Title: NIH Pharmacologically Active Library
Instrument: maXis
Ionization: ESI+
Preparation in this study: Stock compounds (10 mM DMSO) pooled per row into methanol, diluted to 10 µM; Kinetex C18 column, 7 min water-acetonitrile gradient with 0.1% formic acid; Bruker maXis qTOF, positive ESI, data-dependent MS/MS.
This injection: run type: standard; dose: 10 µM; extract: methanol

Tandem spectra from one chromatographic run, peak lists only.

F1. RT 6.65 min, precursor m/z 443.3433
mass/charge | Relative
----- | -----
105.113 | 537
164.149 | 703
191.139 | 758
222.015 | 500
240.276 | 999
248.869 | 888
251.069 | 814
251.991 | 555
260.169 | 869
266.022 | 758
267.192 | 351
275.070 | 610
276.842 | 980
291.071 | 537
318.209 | 389
320.015 | 555
331.068 | 851
352.681 | 777
353.171 | 351
353.684 | 758
364.151 | 906
380.009 | 425
384.066 | 684
387.158 | 758
421.965 | 555
438.357 | 314
440.982 | 888

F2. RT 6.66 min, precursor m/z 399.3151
mass/charge | Relative
----- | -----
103.059 | 666
122.074 | 833
125.169 | 999
135.080 | 999
154.068 | 944
184.112 | 870
189.046 | 833
217.097 | 463
222.018 | 703
228.190 | 851
248.239 | 611
254.185 | 703
269.030 | 851
287.854 | 833
291.068 | 592
296.866 | 685
300.336 | 685
305.153 | 777
309.153 | 648
311.295 | 777
313.201 | 592
328.062 | 666
348.103 | 889
390.160 | 796
394.219 | 500
395.988 | 444
396.352 | 629
397.224 | 537

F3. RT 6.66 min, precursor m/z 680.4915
mass/charge | Relative
----- | -----
202.109 | 208
215.054 | 174
252.889 | 170
327.079 | 220
370.693 | 224
383.137 | 594
384.144 | 212
423.910 | 177
438.323 | 185
439.202 | 756
441.221 | 204
458.258 | 185
474.297 | 174
495.266 | 714
496.268 | 378
497.286 | 181
500.789 | 181
551.321 | 999
552.328 | 320
580.585 | 177
582.409 | 170
607.385 | 652
608.401 | 702
610.453 | 177
612.421 | 224
663.432 | 208
663.465 | 270
664.177 | 170

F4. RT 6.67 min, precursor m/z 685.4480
mass/charge | Relative
----- | -----
98.851 | 510
164.923 | 510
213.917 | 434
232.079 | 597
234.026 | 510
238.109 | 543
272.928 | 521
313.127 | 478
347.175 | 532
380.874 | 597
383.147 | 467
403.096 | 434
439.196 | 488
449.270 | 478
459.298 | 478
464.259 | 543
487.038 | 456
494.971 | 532
495.193 | 478
496.277 | 999
514.090 | 445
548.339 | 488
554.341 | 488
577.835 | 456
677.471 | 510
681.170 | 478
682.922 | 608
683.425 | 500

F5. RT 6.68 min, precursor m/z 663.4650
mass/charge | Relative
----- | -----
147.115 | 37
220.186 | 36
242.961 | 30
251.046 | 57
298.720 | 28
307.107 | 141
326.035 | 30
327.079 | 262
328.075 | 41
350.718 | 29
369.319 | 27
383.139 | 472
384.143 | 101
401.927 | 30
439.199 | 593
440.206 | 167
441.213 | 46
495.263 | 999
496.267 | 378
496.354 | 36
497.276 | 98
498.281 | 30
551.329 | 474
552.330 | 153
553.339 | 79
607.389 | 253
608.392 | 105
609.396 | 39

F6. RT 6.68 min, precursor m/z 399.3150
mass/charge | Relative
----- | -----
77.001 | 500
147.113 | 366
159.114 | 266
184.095 | 716
191.145 | 649
240.103 | 782
243.135 | 500
262.050 | 583
278.082 | 283
280.067 | 283
280.166 | 749
282.189 | 583
292.931 | 732
303.951 | 649
305.055 | 400
307.319 | 616
311.295 | 150
313.032 | 749
321.209 | 500
325.137 | 999
333.920 | 583
353.957 | 632
359.147 | 383
365.291 | 965
371.138 | 350
394.709 | 449

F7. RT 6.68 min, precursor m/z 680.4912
mass/charge | Relative
----- | -----
140.141 | 164
158.961 | 164
282.992 | 180
326.837 | 199
327.076 | 230
361.985 | 191
383.141 | 418
384.150 | 285
388.008 | 195
393.129 | 176
401.954 | 168
427.478 | 172
439.203 | 800
495.267 | 948
496.268 | 230
551.253 | 195
551.327 | 999
552.336 | 659
553.358 | 242
607.387 | 254
608.379 | 808
608.409 | 238
610.393 | 183
663.443 | 238
664.451 | 211
677.446 | 511
677.736 | 172
678.440 | 308

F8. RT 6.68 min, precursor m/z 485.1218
mass/charge | Relative
----- | -----
56.950 | 630
94.101 | 692
106.851 | 292
139.981 | 476
142.101 | 246
156.957 | 538
162.905 | 630
173.007 | 353
196.091 | 738
231.073 | 476
245.805 | 630
266.132 | 169
309.195 | 615
328.801 | 645
330.069 | 323
359.800 | 507
369.104 | 553
393.192 | 522
394.140 | 999
397.740 | 645
400.217 | 123
411.205 | 584
419.169 | 400
426.257 | 461
443.250 | 522
466.410 | 676
485.125 | 615

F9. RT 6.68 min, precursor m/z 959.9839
mass/charge | Relative
----- | -----
190.142 | 212
261.152 | 199
266.187 | 195
271.822 | 203
290.864 | 234
294.118 | 216
295.093 | 627
297.037 | 190
297.247 | 173
298.173 | 190
298.235 | 177
299.209 | 225
301.122 | 199
301.171 | 225
303.118 | 164
304.305 | 195
480.742 | 229
494.803 | 173
517.748 | 169
586.002 | 173
685.424 | 999
686.434 | 350
686.526 | 160
687.428 | 182
688.456 | 156
703.459 | 190
782.443 | 182
957.473 | 151

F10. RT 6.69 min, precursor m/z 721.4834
mass/charge | Relative
----- | -----
115.078 | 112
117.090 | 101
158.966 | 96
223.078 | 125
248.948 | 91
278.059 | 83
305.281 | 88
343.126 | 101
440.213 | 88
490.796 | 140
495.261 | 96
496.268 | 86
507.367 | 93
513.112 | 101
551.320 | 96
552.330 | 114
559.294 | 101
586.701 | 91
607.386 | 210
623.886 | 91
663.449 | 101
677.471 | 114
679.763 | 99
685.433 | 999
692.756 | 114
706.628 | 117
719.078 | 99
721.474 | 254

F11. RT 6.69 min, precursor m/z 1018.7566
mass/charge | Relative
----- | -----
145.107 | 140
147.183 | 108
158.021 | 130
168.187 | 124
178.782 | 130
191.010 | 111
204.954 | 243
212.754 | 103
242.846 | 103
324.915 | 114
352.203 | 108
355.219 | 130
355.281 | 999
356.251 | 127
356.281 | 296
358.223 | 122
386.809 | 108
458.799 | 103
495.258 | 114
530.685 | 108
607.412 | 130
685.427 | 360
685.476 | 143
686.441 | 159
711.918 | 103
819.339 | 106
881.117 | 124
911.727 | 116

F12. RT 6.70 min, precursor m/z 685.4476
mass/charge | Relative
----- | -----
193.167 | 701
199.096 | 584
282.989 | 830
353.736 | 662
353.874 | 597
374.230 | 597
394.859 | 545
405.341 | 545
439.194 | 973
440.211 | 545
475.003 | 610
503.741 | 571
508.775 | 545
541.787 | 649
556.328 | 584
567.296 | 558
569.825 | 571
570.068 | 571
601.120 | 636
601.379 | 636
609.396 | 688
658.541 | 558
659.425 | 752
664.556 | 584
669.408 | 817
669.679 | 999
683.371 | 662
683.410 | 623

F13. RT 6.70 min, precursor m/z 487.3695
mass/charge | Relative
----- | -----
105.044 | 666
114.848 | 929
142.952 | 579
161.091 | 684
167.002 | 824
175.149 | 473
204.049 | 754
215.857 | 508
229.117 | 491
256.949 | 947
287.878 | 368
303.177 | 228
312.184 | 596
317.212 | 421
330.817 | 526
332.906 | 456
371.206 | 999
417.049 | 736
427.757 | 719
441.228 | 649
442.395 | 526
442.504 | 684
443.278 | 771
444.348 | 526
450.743 | 526
457.917 | 614
485.137 | 456

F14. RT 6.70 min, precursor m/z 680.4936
mass/charge | Relative
----- | -----
71.098 | 129
225.887 | 123
227.853 | 135
307.111 | 239
327.090 | 239
328.077 | 191
353.275 | 132
364.177 | 132
375.390 | 135
383.141 | 392
383.730 | 129
431.499 | 132
432.190 | 194
439.205 | 416
440.207 | 628
486.146 | 141
492.287 | 126
495.261 | 817
496.272 | 293
497.278 | 135
551.325 | 999
552.331 | 532
607.386 | 481
608.392 | 314
609.399 | 129
663.439 | 209
677.438 | 828
678.447 | 332

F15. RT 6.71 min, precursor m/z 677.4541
mass/charge | Relative
----- | -----
198.097 | 240
242.846 | 154
251.163 | 171
265.224 | 167
307.106 | 163
327.074 | 377
328.054 | 154
328.945 | 163
361.239 | 163
371.141 | 176
376.193 | 184
383.137 | 321
384.158 | 163
392.237 | 180
439.201 | 600
440.203 | 197
469.743 | 150
495.272 | 596
539.053 | 154
551.323 | 875
552.333 | 291
556.004 | 279
575.278 | 201
607.379 | 399
608.381 | 197
608.830 | 154
663.422 | 154
677.446 | 999

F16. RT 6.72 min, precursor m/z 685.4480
mass/charge | Relative
----- | -----
172.063 | 585
232.097 | 571
249.080 | 614
291.221 | 628
300.891 | 628
311.292 | 585
349.147 | 771
407.387 | 871
425.328 | 585
440.208 | 999
479.390 | 614
484.564 | 685
489.729 | 614
501.114 | 585
504.971 | 913
512.806 | 628
534.658 | 742
554.307 | 657
571.894 | 585
606.544 | 599
615.334 | 614
626.115 | 599
628.897 | 628
633.563 | 671
640.495 | 614
670.581 | 628
675.897 | 685
677.938 | 628

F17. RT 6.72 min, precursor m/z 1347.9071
mass/charge | Relative
----- | -----
551.308 | 22
663.455 | 26
664.440 | 21
685.434 | 999
686.437 | 611
687.440 | 146
688.435 | 36

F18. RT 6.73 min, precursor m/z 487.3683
mass/charge | Relative
----- | -----
139.878 | 339
149.892 | 271
185.066 | 372
200.100 | 542
218.977 | 694
254.178 | 745
307.162 | 694
322.744 | 525
330.329 | 355
352.132 | 677
399.266 | 660
406.388 | 677
412.331 | 626
430.677 | 796
433.184 | 999
437.186 | 322
439.169 | 355
473.166 | 643
483.005 | 254
485.374 | 423

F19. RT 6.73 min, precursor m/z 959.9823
mass/charge | Relative
----- | -----
117.086 | 185
163.981 | 162
171.015 | 147
182.904 | 147
259.095 | 155
295.071 | 155
295.143 | 147
297.087 | 162
297.119 | 162
297.239 | 162
299.155 | 158
299.210 | 158
300.187 | 192
300.215 | 158
301.116 | 170
329.209 | 155
385.179 | 204
428.878 | 158
437.852 | 162
462.186 | 177
462.499 | 230
512.459 | 192
577.276 | 170
636.040 | 192
685.432 | 999
686.435 | 445
776.997 | 151
822.829 | 166

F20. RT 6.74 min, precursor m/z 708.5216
mass/charge | Relative
----- | -----
131.046 | 247
180.939 | 259
202.084 | 302
216.923 | 222
287.912 | 240
307.120 | 216
379.113 | 284
383.142 | 210
388.949 | 290
396.209 | 216
439.203 | 259
441.211 | 197
452.042 | 222
495.272 | 999
496.268 | 247
500.785 | 222
551.325 | 413
551.342 | 389
552.311 | 493
552.344 | 487
553.324 | 253
596.795 | 228
599.477 | 204
607.380 | 333
608.402 | 419
632.771 | 197
664.477 | 204
669.445 | 240

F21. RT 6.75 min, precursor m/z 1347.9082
mass/charge | Relative
----- | -----
685.435 | 999
686.436 | 418
687.441 | 107

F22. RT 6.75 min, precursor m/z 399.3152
mass/charge | Relative
----- | -----
109.053 | 490
130.983 | 490
132.087 | 905
136.176 | 283
147.075 | 565
157.095 | 283
160.884 | 999
191.139 | 867
224.148 | 754
230.055 | 679
232.993 | 735
233.035 | 810
248.063 | 546
277.104 | 528
283.254 | 546
291.068 | 528
309.007 | 170
326.147 | 943
338.102 | 905
340.150 | 961
344.662 | 434
345.076 | 584
353.688 | 791
360.019 | 528
363.134 | 716
379.052 | 810
383.424 | 810
390.187 | 660

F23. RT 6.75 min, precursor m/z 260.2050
mass/charge | Relative
----- | -----
64.898 | 147
85.064 | 111
127.049 | 136
131.074 | 106
148.078 | 136
170.106 | 125
185.121 | 95
186.083 | 98
187.103 | 106
188.111 | 125
189.961 | 144
203.132 | 109
214.124 | 119
215.124 | 103
218.145 | 147
220.763 | 117
220.831 | 144
228.137 | 122
230.153 | 391
231.174 | 220
235.118 | 114
236.126 | 136
244.095 | 125
244.170 | 999
245.169 | 502
245.269 | 106
258.148 | 98
260.202 | 888

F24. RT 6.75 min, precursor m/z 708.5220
mass/charge | Relative
----- | -----
177.012 | 144
249.957 | 160
319.677 | 156
322.330 | 148
327.068 | 144
328.084 | 184
336.183 | 132
344.994 | 152
376.319 | 188
376.815 | 204
383.137 | 140
410.826 | 164
439.204 | 384
440.201 | 212
441.224 | 144
479.247 | 156
495.263 | 999
496.581 | 144
497.277 | 168
551.331 | 416
552.334 | 144
579.589 | 220
583.370 | 160
583.457 | 152
607.394 | 324
665.471 | 172
677.338 | 152
688.463 | 148

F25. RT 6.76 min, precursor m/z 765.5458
mass/charge | Relative
----- | -----
100.078 | 215
135.006 | 236
156.074 | 226
265.111 | 285
273.192 | 215
285.180 | 242
341.116 | 226
385.156 | 177
385.191 | 188
386.235 | 161
388.044 | 177
495.251 | 204
513.262 | 252
543.434 | 193
563.393 | 156
568.284 | 263
604.679 | 166
616.878 | 268
653.924 | 236
679.417 | 263
684.406 | 215
685.424 | 999
685.583 | 183
686.439 | 386
687.463 | 312
691.055 | 156
719.485 | 172
750.237 | 166

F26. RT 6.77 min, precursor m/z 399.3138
mass/charge | Relative
----- | -----
92.893 | 677
97.994 | 677
112.111 | 711
113.994 | 661
124.083 | 864
137.098 | 965
185.020 | 813
208.037 | 982
209.043 | 762
215.045 | 830
263.063 | 830
271.097 | 864
271.146 | 779
275.031 | 694
275.060 | 711
278.060 | 762
279.072 | 677
284.273 | 898
286.037 | 728
291.075 | 898
305.057 | 965
310.033 | 694
325.651 | 999
331.756 | 796
352.674 | 728
353.175 | 830
353.669 | 762
354.167 | 796

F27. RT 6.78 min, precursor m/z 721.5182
mass/charge | Relative
----- | -----
158.966 | 54
211.144 | 50
243.116 | 53
307.108 | 68
364.170 | 53
369.170 | 53
370.839 | 48
383.141 | 53
393.236 | 48
397.986 | 50
439.206 | 58
451.217 | 58
495.270 | 53
496.267 | 52
511.802 | 48
519.167 | 57
522.751 | 55
551.333 | 82
552.312 | 54
565.875 | 57
572.523 | 50
607.389 | 85
618.208 | 55
682.423 | 57
684.733 | 48
685.432 | 999
719.362 | 50
719.420 | 57

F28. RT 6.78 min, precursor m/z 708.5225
mass/charge | Relative
----- | -----
303.202 | 439
303.868 | 327
327.071 | 362
363.179 | 465
383.157 | 388
425.111 | 319
439.197 | 861
440.195 | 379
492.743 | 379
495.264 | 379
496.266 | 551
496.298 | 353
497.270 | 525
505.786 | 370
550.014 | 362
551.329 | 999
552.333 | 474
591.367 | 439
607.389 | 431
607.471 | 362
608.391 | 439
609.395 | 456
661.421 | 327
663.437 | 405
663.471 | 327
664.455 | 586
667.315 | 396
687.450 | 327

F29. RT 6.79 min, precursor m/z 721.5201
mass/charge | Relative
----- | -----
147.128 | 53
266.246 | 55
343.211 | 49
369.790 | 44
376.904 | 42
379.218 | 45
383.140 | 44
384.145 | 46
415.117 | 50
428.759 | 46
433.226 | 50
439.194 | 96
440.197 | 42
441.513 | 49
442.751 | 45
495.256 | 132
497.242 | 45
504.484 | 55
541.001 | 58
551.332 | 114
552.329 | 74
608.384 | 46
623.092 | 45
647.020 | 46
685.197 | 50
685.435 | 999
686.431 | 43
687.089 | 45

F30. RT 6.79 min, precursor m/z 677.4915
mass/charge | Relative
----- | -----
133.105 | 67
179.955 | 75
226.920 | 80
289.004 | 78
327.073 | 142
329.238 | 77
343.665 | 60
347.227 | 67
383.135 | 222
384.139 | 148
384.242 | 70
389.162 | 62
439.200 | 279
440.206 | 105
474.267 | 60
481.286 | 90
489.325 | 60
495.265 | 582
495.357 | 60
496.268 | 136
501.944 | 78
547.627 | 65
551.326 | 372
552.319 | 128
607.387 | 177
659.932 | 86
663.458 | 67
677.484 | 999

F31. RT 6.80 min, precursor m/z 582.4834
mass/charge | Relative
----- | -----
89.870 | 155
102.093 | 180
113.986 | 143
115.040 | 189
121.104 | 193
123.116 | 172
125.098 | 151
128.088 | 193
129.987 | 151
138.055 | 164
144.066 | 218
176.031 | 160
224.007 | 147
267.267 | 168
302.063 | 155
311.289 | 491
312.311 | 248
313.357 | 160
342.205 | 180
365.219 | 130
368.354 | 999
368.898 | 189
369.355 | 311
396.836 | 147
457.194 | 143
502.510 | 143
518.682 | 126
565.350 | 130

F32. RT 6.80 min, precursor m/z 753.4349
mass/charge | Relative
----- | -----
162.935 | 191
207.126 | 206
216.903 | 255
299.099 | 240
305.922 | 201
334.772 | 215
398.260 | 201
407.231 | 225
426.804 | 201
548.591 | 196
550.654 | 191
597.589 | 201
608.414 | 186
647.430 | 279
676.514 | 260
685.435 | 999
686.245 | 225
686.416 | 358
686.453 | 661
691.426 | 186
694.355 | 309
709.380 | 382
710.344 | 309
710.387 | 299
711.378 | 235
712.392 | 338
747.415 | 215
751.419 | 245

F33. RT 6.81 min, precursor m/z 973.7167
mass/charge | Relative
----- | -----
158.967 | 121
215.177 | 132
235.778 | 118
288.057 | 150
303.164 | 127
309.133 | 176
309.206 | 121
310.180 | 150
311.144 | 124
311.254 | 832
311.309 | 127
312.170 | 127
313.196 | 135
314.213 | 138
315.304 | 130
374.308 | 150
375.191 | 153
395.956 | 124
435.690 | 121
449.764 | 130
516.798 | 115
601.385 | 124
665.491 | 130
685.312 | 127
685.435 | 999
686.442 | 688
687.444 | 141
717.841 | 127

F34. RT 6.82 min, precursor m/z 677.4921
mass/charge | Relative
----- | -----
59.941 | 70
151.968 | 82
161.136 | 75
174.224 | 66
230.118 | 95
253.795 | 88
307.110 | 67
327.081 | 162
362.303 | 67
370.827 | 66
383.139 | 336
405.149 | 66
426.495 | 78
439.202 | 647
440.199 | 214
481.270 | 90
482.263 | 86
495.263 | 999
495.366 | 66
496.264 | 171
512.513 | 72
551.320 | 342
552.327 | 225
576.459 | 66
607.382 | 228
608.393 | 83
663.440 | 113
675.318 | 73

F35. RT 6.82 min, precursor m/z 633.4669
mass/charge | Relative
----- | -----
103.057 | 716
157.097 | 616
184.880 | 483
196.164 | 466
224.970 | 999
255.993 | 616
256.172 | 450
288.111 | 416
343.735 | 866
361.887 | 599
369.238 | 383
372.162 | 699
382.045 | 732
397.875 | 533
409.862 | 749
426.010 | 400
438.248 | 516
453.495 | 483
460.976 | 782
477.375 | 533
495.246 | 649
506.103 | 433
547.343 | 549
553.099 | 632
617.579 | 533
631.426 | 566
631.646 | 383
631.726 | 400

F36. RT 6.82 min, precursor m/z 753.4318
mass/charge | Relative
----- | -----
285.839 | 168
294.815 | 146
343.842 | 139
347.134 | 164
374.289 | 142
376.097 | 171
437.877 | 150
442.303 | 146
450.334 | 168
482.306 | 139
489.179 | 153
490.915 | 142
525.138 | 135
578.970 | 135
683.338 | 200
685.437 | 999
686.418 | 460
686.455 | 306
687.445 | 314
693.385 | 150
695.331 | 175
696.349 | 135
697.484 | 164
709.370 | 543
710.414 | 135
711.380 | 230
712.373 | 241
749.843 | 157

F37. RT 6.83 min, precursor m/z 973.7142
mass/charge | Relative
----- | -----
157.017 | 174
265.137 | 183
309.114 | 219
309.133 | 178
310.127 | 277
310.208 | 183
311.134 | 214
311.201 | 174
311.235 | 170
311.264 | 201
312.259 | 192
313.191 | 223
314.207 | 232
317.240 | 196
399.298 | 174
437.232 | 165
592.665 | 178
594.833 | 178
641.679 | 183
652.443 | 201
673.638 | 187
685.427 | 999
686.433 | 388
688.462 | 165
744.599 | 201
766.404 | 201
777.741 | 210
859.949 | 165

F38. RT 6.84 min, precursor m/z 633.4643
mass/charge | Relative
----- | -----
161.134 | 42
184.882 | 35
291.095 | 32
310.927 | 27
329.115 | 35
331.166 | 27
383.408 | 28
388.173 | 33
403.209 | 32
403.309 | 32
408.976 | 29
420.234 | 31
437.199 | 35
437.230 | 71
471.406 | 31
487.337 | 28
491.860 | 43
531.286 | 28
558.942 | 31
563.393 | 37
567.245 | 39
591.377 | 36
593.441 | 31
624.168 | 32
627.277 | 28
630.931 | 29
631.476 | 31
633.456 | 999

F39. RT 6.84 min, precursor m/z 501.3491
mass/charge | Relative
----- | -----
130.996 | 672
170.098 | 901
179.976 | 737
184.890 | 754
208.885 | 491
214.902 | 541
220.216 | 557
229.111 | 573
261.143 | 639
272.117 | 688
294.067 | 557
299.178 | 622
323.836 | 721
357.151 | 393
359.196 | 606
379.160 | 409
417.159 | 508
430.355 | 409
437.228 | 393
455.340 | 393
458.710 | 541
475.186 | 344
483.325 | 377
494.281 | 721
495.260 | 475
497.006 | 360
499.307 | 999
499.348 | 491

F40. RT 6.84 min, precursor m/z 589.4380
mass/charge | Relative
----- | -----
173.093 | 500
184.885 | 678
189.024 | 571
199.149 | 517
236.833 | 624
281.081 | 481
302.821 | 428
304.816 | 856
307.986 | 464
311.991 | 820
339.152 | 624
393.208 | 999
415.742 | 803
426.257 | 589
450.888 | 339
452.821 | 535
470.857 | 571
485.340 | 803
495.264 | 678
511.297 | 571
515.012 | 678
545.403 | 553
548.456 | 767
550.878 | 696
551.289 | 999
567.837 | 464
575.876 | 571
586.345 | 517

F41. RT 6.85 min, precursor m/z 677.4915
mass/charge | Relative
----- | -----
144.891 | 91
147.120 | 91
187.032 | 97
188.147 | 111
233.135 | 100
251.044 | 104
261.899 | 93
286.910 | 106
303.673 | 97
307.117 | 122
327.077 | 199
363.183 | 95
383.144 | 352
384.150 | 104
439.204 | 490
440.218 | 164
457.207 | 97
495.262 | 999
496.264 | 237
545.765 | 100
551.322 | 547
552.338 | 157
553.308 | 113
607.383 | 361
608.393 | 237
663.458 | 166
674.409 | 91
675.474 | 124

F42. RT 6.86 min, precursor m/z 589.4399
mass/charge | Relative
----- | -----
86.112 | 538
151.099 | 487
167.986 | 512
184.880 | 448
203.802 | 461
206.934 | 641
243.228 | 436
243.843 | 641
248.060 | 436
295.191 | 576
318.195 | 628
346.819 | 538
349.121 | 461
350.822 | 602
379.195 | 436
393.206 | 999
394.214 | 461
404.957 | 512
441.128 | 576
468.390 | 512
486.265 | 500
498.872 | 551
514.096 | 564
522.719 | 692
543.313 | 474
563.558 | 538
587.338 | 461
587.902 | 500

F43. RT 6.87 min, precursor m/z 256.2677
mass/charge | Relative
----- | -----
102.097 | 555
109.099 | 513
115.962 | 596
116.104 | 638
117.105 | 388
133.064 | 708
146.094 | 652
170.080 | 416
171.104 | 999
180.081 | 444
184.077 | 666
184.115 | 610
186.192 | 305
192.924 | 402
197.915 | 749
198.125 | 180
202.101 | 708
210.095 | 652
211.123 | 777
228.124 | 416
230.874 | 500
238.130 | 458
254.188 | 777

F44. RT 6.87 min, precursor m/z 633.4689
mass/charge | Relative
----- | -----
57.926 | 539
272.843 | 698
301.734 | 143
303.174 | 999
304.163 | 682
306.995 | 603
349.099 | 650
371.253 | 492
374.824 | 523
375.198 | 745
398.729 | 745
399.831 | 476
404.300 | 587
422.767 | 492
448.921 | 396
459.358 | 587
472.997 | 444
473.760 | 603
533.716 | 508
539.432 | 412
547.394 | 301
564.380 | 587
571.257 | 603
589.448 | 412
589.496 | 317
595.508 | 571
628.668 | 444
631.410 | 650

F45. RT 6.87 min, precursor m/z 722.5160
mass/charge | Relative
----- | -----
198.964 | 22
223.129 | 23
229.015 | 23
327.089 | 22
383.160 | 23
384.148 | 29
392.948 | 22
400.870 | 21
439.197 | 40
495.264 | 70
497.783 | 31
503.322 | 23
526.275 | 27
551.336 | 33
552.315 | 31
607.383 | 45
608.391 | 30
663.458 | 21
664.455 | 44
679.665 | 27
683.146 | 22
685.224 | 27
685.333 | 22
685.434 | 999
686.435 | 232
703.394 | 22
722.510 | 98

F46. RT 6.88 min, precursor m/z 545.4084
mass/charge | Relative
----- | -----
101.956 | 641
140.142 | 507
157.095 | 507
179.080 | 820
195.081 | 611
201.157 | 581
220.931 | 581
231.122 | 552
247.913 | 700
336.000 | 537
349.180 | 715
351.184 | 939
357.181 | 537
362.186 | 507
377.337 | 537
390.026 | 626
394.796 | 581
395.101 | 507
430.459 | 611
452.512 | 656
466.162 | 581
472.729 | 700
485.370 | 507
488.352 | 596
493.865 | 626
511.113 | 999
525.344 | 581
543.467 | 566

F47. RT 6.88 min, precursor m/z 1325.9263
mass/charge | Relative
----- | -----
298.146 | 106
353.789 | 114
368.199 | 108
383.139 | 103
439.198 | 159
440.196 | 106
465.088 | 119
495.265 | 542
496.271 | 351
498.264 | 154
528.821 | 103
551.327 | 626
552.323 | 237
553.338 | 169
607.383 | 999
608.402 | 399
609.404 | 179
646.701 | 106
663.455 | 626
664.452 | 313
665.250 | 106
665.471 | 197
685.405 | 275
685.442 | 114
686.439 | 111
707.798 | 131
709.467 | 119
719.271 | 136

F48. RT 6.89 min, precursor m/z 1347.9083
mass/charge | Relative
----- | -----
685.435 | 999
686.438 | 417
687.442 | 110

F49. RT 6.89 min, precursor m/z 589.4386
mass/charge | Relative
----- | -----
151.011 | 649
181.140 | 549
203.124 | 350
233.945 | 549
242.270 | 383
283.301 | 583
285.153 | 516
292.108 | 716
299.144 | 600
317.095 | 433
342.842 | 583
378.172 | 899
384.999 | 383
387.436 | 600
393.215 | 649
396.753 | 383
404.277 | 549
413.816 | 999
452.229 | 516
461.088 | 483
500.718 | 683
501.315 | 616
516.373 | 616
518.755 | 566
538.836 | 466
545.374 | 316
569.366 | 666
586.706 | 633

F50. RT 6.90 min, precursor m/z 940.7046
mass/charge | Relative
----- | -----
276.161 | 59
277.140 | 45
277.185 | 75
278.204 | 64
279.175 | 51
279.288 | 47
281.687 | 70
406.035 | 45
420.997 | 46
428.718 | 62
454.789 | 45
472.742 | 45
486.854 | 48
564.920 | 52
574.783 | 45
579.766 | 45
610.360 | 48
615.613 | 60
625.399 | 52
685.433 | 999
685.635 | 55
685.760 | 56
685.942 | 47
686.436 | 396
686.709 | 52
687.446 | 168
688.459 | 50
689.886 | 46

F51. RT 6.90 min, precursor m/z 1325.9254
mass/charge | Relative
----- | -----
204.061 | 107
250.171 | 109
317.890 | 105
363.191 | 134
389.044 | 124
429.852 | 105
439.198 | 277
446.053 | 114
495.258 | 960
496.275 | 423
496.598 | 117
507.062 | 112
551.327 | 999
552.330 | 539
553.340 | 207
577.281 | 122
588.989 | 117
607.395 | 904
608.396 | 474
609.380 | 139
609.398 | 236
663.456 | 598
664.447 | 552
665.472 | 175
684.635 | 105
685.439 | 180
686.433 | 122
686.485 | 105
